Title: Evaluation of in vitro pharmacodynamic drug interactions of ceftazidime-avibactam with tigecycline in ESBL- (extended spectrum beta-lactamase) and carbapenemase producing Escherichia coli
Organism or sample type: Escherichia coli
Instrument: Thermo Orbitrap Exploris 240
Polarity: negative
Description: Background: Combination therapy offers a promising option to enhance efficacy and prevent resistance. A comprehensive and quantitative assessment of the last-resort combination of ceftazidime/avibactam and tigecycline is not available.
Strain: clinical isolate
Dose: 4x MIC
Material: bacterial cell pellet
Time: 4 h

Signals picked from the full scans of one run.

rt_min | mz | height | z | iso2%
7.99 | 158.8470 | 2.5e5 | - | -
7.99 | 206.9747 | 2.0e5 | - | -
7.99 | 167.8369 | 1.6e5 | - | -
7.99 | 221.8426 | 1.6e5 | - | -
7.99 | 171.1029 | 1.2e5 | - | -
7.99 | 191.8582 | 1.0e5 | - | -
7.99 | 213.8800 | 8.4e4 | - | -
8.00 | 255.8223 | 2.0e6 | - | -
8.00 | 257.8194 | 1.9e6 | - | -
8.00 | 259.8164 | 6.0e5 | - | -
8.00 | 108.9021 | 4.1e5 | - | -
8.00 | 110.8992 | 3.0e5 | - | -
8.00 | 134.8663 | 2.3e5 | - | -
8.00 | 210.9465 | 1.6e5 | - | -
8.00 | 119.9472 | 1.6e5 | - | -
8.00 | 256.8222 | 1.5e5 | - | -
8.00 | 297.2438 | 1.2e5 | 1 | -
8.00 | 61.9873 | 1.0e5 | - | -
8.00 | 300.7491 | 7.9e4 | - | -
8.00 | 222.1381 | 7.7e4 | - | -
8.00 | 196.8117 | 7.6e4 | - | -
8.02 | 61.0182 | 1.9e6 | - | -
8.02 | 199.8052 | 1.8e6 | 1 | -
8.02 | 132.8681 | 8.9e5 | - | -
8.02 | 153.8689 | 6.4e5 | - | -
8.02 | 134.8651 | 4.5e5 | - | -
8.02 | 174.8398 | 2.9e5 | - | -
8.02 | 155.0020 | 2.6e5 | - | -
8.02 | 116.9727 | 2.5e5 | - | -
8.02 | 187.8612 | 2.4e5 | - | -
8.02 | 136.8635 | 2.2e5 | - | -
8.02 | 189.8616 | 2.2e5 | - | -
8.02 | 203.0233 | 2.1e5 | - | -
8.02 | 87.0089 | 1.6e5 | - | -
8.02 | 101.0246 | 1.4e5 | - | -
8.02 | 316.7230 | 1.1e5 | - | -
8.02 | 194.9559 | 9.5e4 | - | -
8.02 | 261.8134 | 8.9e4 | - | -
8.02 | 318.7204 | 8.7e4 | - | -
8.02 | 90.0189 | 8.7e4 | - | -
8.02 | 157.0872 | 7.6e4 | - | -
8.03 | 146.9662 | 2.1e5 | - | -
8.03 | 202.0265 | 1.7e5 | - | -
8.03 | 123.9023 | 1.2e5 | - | -
8.03 | 105.9896 | 9.7e4 | - | -
8.03 | 118.9697 | 8.2e4 | - | -
8.04 | 217.0033 | 1.3e6 | - | -
8.04 | 83.0252 | 6.3e5 | - | -
8.04 | 162.9401 | 1.2e5 | - | -
8.04 | 94.9655 | 9.1e4 | - | -
8.05 | 132.9466 | 1.4e6 | - | -
8.05 | 102.0562 | 1.6e5 | - | -
8.06 | 221.0309 | 3.9e5 | - | -
8.06 | 75.0089 | 2.9e5 | - | -
8.06 | 158.9951 | 2.0e5 | - | -
8.07 | 157.0167 | 1.4e5 | - | -
8.07 | 118.9310 | 8.1e4 | - | -
8.07 | 410.9039 | 7.8e4 | - | -
8.08 | 156.9864 | 3.4e5 | - | -
8.08 | 510.9347 | 1.1e5 | - | -
8.08 | 404.8311 | 7.8e4 | - | -
8.09 | 132.9466 | 1.7e6 | 1 | 26
8.09 | 524.8549 | 2.9e5 | 1 | 84
8.09 | 159.9655 | 1.7e5 | - | -
8.09 | 842.8297 | 8.4e4 | - | -
8.09 | 322.9557 | 8.0e4 | - | -
8.10 | 328.9009 | 5.6e5 | 1 | 47
8.10 | 426.8781 | 5.6e5 | 1 | 56
8.10 | 534.8837 | 3.5e5 | 1 | 36
8.10 | 622.8316 | 2.1e5 | 1 | 86
8.10 | 494.9570 | 1.9e5 | 1 | 29
8.10 | 396.9802 | 1.9e5 | - | -
8.10 | 314.9805 | 1.7e5 | - | -
8.10 | 454.9181 | 1.2e5 | - | -
8.10 | 720.8083 | 1.1e5 | - | -
8.10 | 230.9236 | 1.1e5 | - | -
8.10 | 356.9417 | 9.9e4 | - | -
8.10 | 420.9331 | 9.4e4 | - | -
8.10 | 552.8953 | 8.4e4 | - | -
8.10 | 412.8625 | 8.0e4 | - | -
8.10 | 430.8734 | 7.6e4 | - | -
8.11 | 548.8993 | 1.6e6 | 1 | 34
8.11 | 646.8760 | 7.3e5 | 1 | 38
8.11 | 436.9069 | 6.9e5 | 1 | 29
8.11 | 338.9298 | 6.8e5 | 1 | 25
8.11 | 434.9486 | 6.0e5 | 1 | 24
8.11 | 744.8530 | 2.7e5 | 1 | 60
8.11 | 240.9525 | 2.0e5 | - | -
8.12 | 238.9942 | 3.3e5 | 1 | -
8.12 | 532.9254 | 3.0e5 | 1 | 29
8.12 | 632.8604 | 1.8e5 | 1 | 47
8.12 | 630.9019 | 1.4e5 | 1 | 42
8.12 | 722.8065 | 9.5e4 | - | -
8.12 | 408.9121 | 8.0e4 | - | -
8.12 | 242.9667 | 7.6e4 | - | -
8.13 | 336.9715 | 5.9e5 | - | -
8.13 | 412.9579 | 1.4e5 | 1 | 24
8.14 | 61.0182 | 2.1e6 | - | -
8.15 | 299.0027 | 2.6e5 | - | -
8.15 | 157.0190 | 1.4e5 | - | -
8.16 | 61.0183 | 2.0e6 | - | -
8.16 | 240.9699 | 1.2e5 | - | -
8.17 | 111.0202 | 1.5e5 | - | -
8.17 | 352.2136 | 1.3e5 | 1 | -
8.18 | 221.0310 | 3.8e5 | 1 | 8
8.18 | 235.9739 | 2.7e5 | 1 | -
8.18 | 212.1156 | 1.1e5 | - | -
8.19 | 61.9884 | 1.2e6 | - | -
8.19 | 89.0245 | 8.4e5 | - | -
8.19 | 179.0384 | 1.5e5 | - | -
8.19 | 156.9955 | 1.4e5 | - | -
8.20 | 201.0258 | 1.5e6 | - | -
8.23 | 61.0182 | 1.9e6 | - | -
8.25 | 65.0146 | 1.3e5 | - | -
8.26 | 89.0245 | 8.7e5 | - | -
8.26 | 146.9662 | 2.0e5 | - | -
8.28 | 143.9917 | 1.0e5 | - | -
8.29 | 105.9896 | 7.6e4 | - | -
8.31 | 119.0730 | 1.5e5 | - | -
8.32 | 217.0033 | 1.3e6 | 1 | -
8.32 | 162.9402 | 3.9e5 | - | -
8.32 | 142.9755 | 3.3e5 | - | -
8.32 | 136.8634 | 1.0e5 | - | -
8.32 | 202.0292 | 8.7e4 | - | -
8.33 | 85.9997 | 9.0e4 | - | -
8.35 | 134.8651 | 2.2e5 | - | -
8.37 | 75.0089 | 1.8e5 | - | -
8.37 | 123.9023 | 1.5e5 | - | -
8.37 | 234.9761 | 1.5e5 | - | -
8.38 | 179.0384 | 9.2e4 | - | -
8.39 | 61.0182 | 1.9e6 | - | -
8.41 | 61.0182 | 1.9e6 | - | -
8.41 | 134.8664 | 1.2e5 | - | -
8.41 | 180.9238 | 1.0e5 | - | -
8.42 | 89.0245 | 7.9e5 | - | -
8.42 | 75.0089 | 1.7e5 | - | -
8.42 | 179.0383 | 8.1e4 | - | -
8.43 | 61.0181 | 1.8e6 | - | -
8.43 | 73.0296 | 3.0e5 | - | -
8.44 | 61.0182 | 1.8e6 | - | -
8.44 | 132.8681 | 4.1e5 | - | -
8.47 | 136.8634 | 1.1e5 | - | -
8.50 | 61.0182 | 1.8e6 | - | -
8.51 | 137.1047 | 2.7e5 | - | -
8.52 | 250.9819 | 8.8e4 | - | -
8.53 | 146.9662 | 1.5e6 | - | -
8.54 | 61.0183 | 1.8e6 | - | -
8.56 | 106.0413 | 1.3e5 | - | -
8.56 | 136.8634 | 1.0e5 | - | -
8.56 | 179.0384 | 8.6e4 | - | -
8.57 | 61.0182 | 1.9e6 | - | -
8.60 | 61.0182 | 1.9e6 | - | -
8.60 | 179.0383 | 1.1e5 | - | -
8.61 | 89.0245 | 6.7e5 | - | -
8.64 | 61.0182 | 1.9e6 | - | -
8.64 | 73.0296 | 3.2e5 | - | -
8.65 | 155.0020 | 2.7e5 | - | -
8.66 | 208.9349 | 1.3e5 | - | -
8.66 | 174.8274 | 1.2e5 | - | -
8.67 | 83.0252 | 4.0e5 | - | -
8.67 | 174.8290 | 2.3e5 | - | -
8.68 | 217.0033 | 1.2e6 | - | -
8.68 | 136.8634 | 1.3e5 | - | -
8.68 | 171.8345 | 7.6e4 | - | -
8.70 | 197.8525 | 8.8e4 | - | -
8.72 | 61.0182 | 1.9e6 | - | -
8.72 | 170.8335 | 1.4e6 | 1 | 50
8.72 | 168.8365 | 9.2e5 | - | -
8.72 | 174.8293 | 2.6e5 | - | -
8.72 | 176.8264 | 9.9e4 | - | -
8.72 | 179.0384 | 9.1e4 | 1 | -
8.73 | 195.8555 | 7.6e4 | - | -
8.74 | 134.8949 | 3.5e5 | - | -
8.75 | 201.0258 | 1.2e6 | - | -
8.75 | 136.8919 | 1.1e5 | - | -
8.75 | 136.8635 | 9.7e4 | - | -
8.76 | 73.0296 | 3.3e5 | - | -
8.76 | 159.0777 | 2.0e5 | - | -
8.76 | 194.9061 | 1.0e5 | - | -
8.76 | 116.9287 | 9.4e4 | - | -
8.78 | 89.0245 | 6.4e5 | - | -
8.78 | 83.0252 | 5.3e5 | - | -
8.78 | 158.9393 | 2.6e5 | - | -
8.78 | 119.9472 | 2.4e5 | - | -
8.78 | 121.9443 | 8.1e4 | - | -
8.80 | 265.0752 | 2.1e6 | 1 | -
8.80 | 221.0309 | 1.1e6 | - | -
8.80 | 159.0778 | 7.3e5 | - | -
8.80 | 299.0065 | 2.3e5 | - | -
8.80 | 85.0296 | 2.0e5 | - | -
8.80 | 352.2137 | 1.9e5 | - | -
8.80 | 238.9943 | 8.6e4 | - | -
8.80 | 258.1826 | 7.5e4 | - | -
8.81 | 403.0007 | 8.0e5 | - | -
8.81 | 320.9972 | 4.9e5 | - | -
8.81 | 241.0808 | 4.6e5 | - | -
8.81 | 463.0132 | 2.3e5 | - | -
8.81 | 381.0100 | 1.7e5 | - | -
8.82 | 196.9945 | 3.5e5 | - | -
8.82 | 731.0123 | 3.1e5 | - | -
8.82 | 390.0011 | 3.0e5 | - | -
8.82 | 656.9966 | 2.1e5 | - | -
8.82 | 198.9757 | 2.0e5 | - | -
8.82 | 345.0160 | 1.8e5 | - | -
8.82 | 427.0188 | 1.6e5 | - | -
8.83 | 61.2264 | 2.1e6 | - | -
8.83 | 116.9726 | 2.0e6 | - | -
8.83 | 118.9697 | 6.4e5 | - | -
8.83 | 141.0110 | 6.4e5 | - | -
8.83 | 364.9794 | 4.5e5 | - | -
8.83 | 446.9824 | 4.3e5 | - | -
8.83 | 528.9850 | 3.6e5 | - | -
8.83 | 358.9957 | 2.8e5 | - | -
8.83 | 276.9921 | 1.9e5 | - | -
8.84 | 141.0392 | 1.4e6 | - | -
8.84 | 444.9853 | 1.2e6 | - | -
8.84 | 305.0338 | 9.9e5 | - | -
8.84 | 526.9883 | 9.8e5 | - | -
8.84 | 305.0142 | 9.2e5 | - | -
8.84 | 608.9911 | 5.8e5 | - | -
8.84 | 702.0260 | 5.4e5 | - | -
8.84 | 76.2564 | 3.6e5 | - | -
8.84 | 440.9987 | 3.6e5 | - | -
8.84 | 790.5347 | 2.5e5 | - | -
8.84 | 117.2580 | 2.1e5 | - | -
8.85 | 209.0045 | 2.2e6 | 1 | -
8.85 | 362.9825 | 1.6e6 | - | -
8.85 | 783.0257 | 1.0e6 | 1 | -
8.85 | 447.0353 | 5.8e5 | - | -
8.85 | 690.9934 | 4.5e5 | - | -
8.85 | 468.8901 | 3.4e5 | - | -
8.85 | 850.0232 | 2.9e5 | - | -
8.85 | 143.0233 | 2.3e5 | - | -
8.86 | 387.0104 | 1.5e6 | - | -
8.86 | 280.9788 | 9.5e5 | - | -
8.86 | 469.0078 | 9.3e5 | - | -
8.86 | 469.0471 | 9.1e5 | - | -
8.86 | 140.9929 | 8.6e5 | - | -
8.86 | 387.1292 | 5.5e5 | - | -
8.86 | 523.0010 | 4.1e5 | - | -
8.86 | 636.0432 | 3.9e5 | - | -
8.86 | 881.0500 | 3.4e5 | - | -
8.86 | 469.1691 | 3.4e5 | - | -
8.86 | 141.0082 | 3.3e5 | - | -
8.86 | 141.0614 | 2.3e5 | - | -
8.86 | 141.0029 | 2.1e5 | - | -
8.87 | 141.0404 | 1.7e6 | - | -
8.87 | 879.5457 | 1.3e6 | - | -
8.87 | 225.0244 | 8.6e5 | - | -
8.87 | 749.0319 | 4.2e5 | - | -
8.87 | 70.4495 | 2.0e5 | - | -
8.88 | 116.9727 | 1.7e6 | - | -
8.88 | 838.5446 | 1.5e6 | - | -
8.88 | 70.3380 | 1.5e6 | - | -
8.88 | 756.0398 | 1.2e6 | 2 | -
8.88 | 538.0204 | 1.0e6 | - | -
8.88 | 865.0280 | 5.1e5 | - | -
8.88 | 390.0345 | 4.7e5 | - | -
8.88 | 76.2565 | 4.4e5 | - | -
8.88 | 718.0460 | 3.4e5 | - | -
8.88 | 82.0031 | 2.5e5 | - | -
8.88 | 137.7594 | 2.3e5 | - | -
8.88 | 88.5611 | 1.9e5 | - | -
8.89 | 79.4496 | 7.0e5 | - | -
8.89 | 96.7576 | 4.6e5 | - | -
8.89 | 141.0249 | 4.1e5 | - | -
8.89 | 142.0232 | 3.9e5 | - | -
8.89 | 282.9759 | 3.4e5 | - | -
8.90 | 880.0471 | 1.4e6 | - | -
8.91 | 797.5432 | 8.6e5 | - | -
8.91 | 283.0288 | 4.8e5 | - | -
8.91 | 539.0216 | 3.6e5 | - | -
8.91 | 790.0330 | 3.4e5 | - | -
8.92 | 469.0123 | 8.3e5 | - | -
8.92 | 872.0366 | 7.0e5 | 2 | -
8.92 | 386.9229 | 5.8e5 | - | -
8.92 | 304.9513 | 5.5e5 | - | -
8.92 | 222.9749 | 2.5e5 | - | -
8.93 | 831.0351 | 7.8e5 | 2 | -
8.93 | 223.0270 | 4.0e5 | - | -
8.93 | 305.0936 | 3.4e5 | - | -
8.94 | 128.0048 | 5.6e5 | - | -
8.94 | 386.9996 | 2.5e5 | - | -
8.95 | 551.0430 | 1.5e6 | - | -
8.95 | 387.1279 | 4.6e5 | - | -
8.95 | 256.0539 | 4.3e5 | - | -
8.95 | 141.0086 | 4.2e5 | - | -
8.95 | 117.2586 | 2.7e5 | - | -
8.95 | 472.0043 | 2.4e5 | - | -
8.95 | 448.0375 | 1.4e5 | - | -
8.96 | 141.0229 | 6.5e5 | - | -
8.96 | 809.0223 | 4.4e5 | - | -
8.96 | 605.0047 | 2.1e5 | - | -
8.97 | 420.0606 | 1.3e6 | - | -
8.97 | 498.0562 | 5.0e5 | - | -
8.97 | 365.0323 | 3.6e5 | - | -
8.97 | 158.9393 | 2.8e5 | - | -
8.97 | 662.0616 | 2.8e5 | - | -
8.97 | 727.0196 | 2.2e5 | - | -
8.98 | 584.0662 | 7.6e5 | - | -
8.98 | 416.0534 | 6.6e5 | - | -
8.98 | 666.0689 | 5.6e5 | - | -
8.98 | 334.0500 | 4.1e5 | - | -
8.98 | 748.0717 | 3.8e5 | - | -
8.98 | 223.0274 | 3.1e5 | - | -
8.99 | 502.0634 | 1.3e6 | - | -
8.99 | 170.0438 | 9.1e5 | - | -
8.99 | 580.0589 | 3.8e5 | - | -
8.99 | 509.0225 | 3.0e5 | - | -
8.99 | 768.0208 | 3.0e5 | - | -
8.99 | 738.9995 | 2.1e5 | - | -
8.99 | 252.0469 | 1.6e5 | - | -
8.99 | 830.0750 | 1.6e5 | - | -
9.00 | 92.0476 | 1.7e6 | - | -
9.00 | 338.0573 | 1.1e6 | - | -
9.00 | 88.0405 | 6.3e5 | - | -
9.00 | 468.8866 | 2.4e5 | - | -
9.01 | 61.0182 | 2.2e6 | - | -
9.01 | 305.0354 | 9.0e5 | - | -
9.03 | 305.0385 | 2.9e5 | - | -
9.03 | 263.0129 | 1.3e5 | - | -
9.04 | 567.0064 | 5.9e5 | - | -
9.04 | 649.0094 | 4.6e5 | - | -
9.04 | 656.9968 | 2.5e5 | - | -
9.04 | 523.0013 | 1.8e5 | - | -
9.04 | 627.0185 | 1.5e5 | - | -
9.05 | 485.0036 | 7.1e5 | - | -
9.05 | 196.9946 | 5.3e5 | - | -
9.06 | 529.0380 | 1.7e5 | - | -
9.07 | 61.9884 | 1.8e6 | - | -
9.07 | 241.0809 | 1.5e6 | 1 | -
9.07 | 143.9916 | 8.9e5 | - | -
9.07 | 179.0384 | 4.7e5 | - | -
9.07 | 405.0874 | 4.0e5 | - | -
9.07 | 651.0958 | 1.8e5 | - | -
9.07 | 227.2019 | 1.2e5 | - | -
9.07 | 155.0327 | 1.1e5 | - | -
9.07 | 388.9853 | 9.1e4 | - | -
9.08 | 159.0778 | 1.1e6 | - | -
9.08 | 323.0841 | 4.3e5 | - | -
9.08 | 390.0014 | 3.9e5 | - | -
9.08 | 345.0161 | 3.4e5 | - | -
9.08 | 487.0902 | 2.6e5 | - | -
9.08 | 492.9910 | 1.5e5 | - | -
9.08 | 404.0041 | 1.2e5 | - | -
9.08 | 486.0069 | 9.4e4 | - | -
9.09 | 320.9974 | 4.3e5 | - | -
9.09 | 244.0553 | 2.5e5 | - | -
9.09 | 545.0157 | 1.4e5 | - | -
9.09 | 297.2438 | 9.8e4 | - | -
9.09 | 552.9907 | 8.6e4 | - | -
9.09 | 761.0132 | 8.4e4 | - | -
9.10 | 140.9953 | 5.9e5 | - | -
9.10 | 119.0352 | 7.9e4 | - | -
9.11 | 269.2125 | 1.3e5 | - | -
9.11 | 451.0809 | 1.1e5 | - | -
9.11 | 539.0224 | 1.0e5 | - | -
9.12 | 304.1313 | 1.7e5 | - | -
9.12 | 119.0730 | 1.2e5 | - | -
9.12 | 285.0675 | 1.0e5 | - | -
9.13 | 446.0638 | 1.5e5 | - | -
9.13 | 518.0643 | 1.2e5 | - | -
9.13 | 234.9761 | 1.1e5 | - | -
9.14 | 368.0744 | 1.3e6 | - | -
9.14 | 200.0543 | 6.6e5 | 1 | -
9.14 | 203.0644 | 4.1e5 | - | -
9.14 | 449.0740 | 1.5e5 | - | -
9.14 | 436.0617 | 1.5e5 | - | -
9.14 | 778.0888 | 1.5e5 | - | -
9.14 | 354.0587 | 1.5e5 | - | -
9.14 | 206.0389 | 1.3e5 | - | -
9.14 | 528.0666 | 9.7e4 | - | -
9.14 | 367.0709 | 9.7e4 | - | -
9.15 | 207.0422 | 2.0e6 | - | -
9.15 | 267.1183 | 1.4e6 | - | -
9.15 | 450.0774 | 1.3e6 | - | -
9.15 | 286.0709 | 1.1e6 | - | -
9.15 | 532.0801 | 7.9e5 | 1 | -
9.15 | 614.0829 | 5.1e5 | - | -
9.15 | 263.1048 | 3.3e5 | - | -
9.15 | 190.0521 | 3.3e5 | - | -
9.15 | 76.0316 | 2.9e5 | - | -
9.15 | 121.0612 | 2.8e5 | - | -
9.15 | 696.0856 | 2.7e5 | 1 | -
9.15 | 364.0611 | 1.9e5 | - | -
9.15 | 180.0233 | 1.3e5 | - | -
9.15 | 431.1247 | 8.9e4 | - | -
9.16 | 203.0288 | 2.5e5 | - | -
9.16 | 266.1150 | 1.7e5 | - | -
9.16 | 282.0574 | 1.4e5 | - | -
9.16 | 470.9879 | 8.6e4 | - | -
9.16 | 600.0672 | 8.4e4 | - | -
9.16 | 513.1272 | 8.3e4 | - | -
9.17 | 369.0779 | 1.2e5 | - | -
9.18 | 118.0512 | 4.5e5 | - | -
9.18 | 106.0412 | 1.5e5 | - | -
9.18 | 349.1218 | 9.8e4 | - | -
9.23 | 61.9884 | 1.9e6 | - | -
9.23 | 266.0786 | 2.2e5 | 1 | -
9.23 | 137.1048 | 2.2e5 | - | -
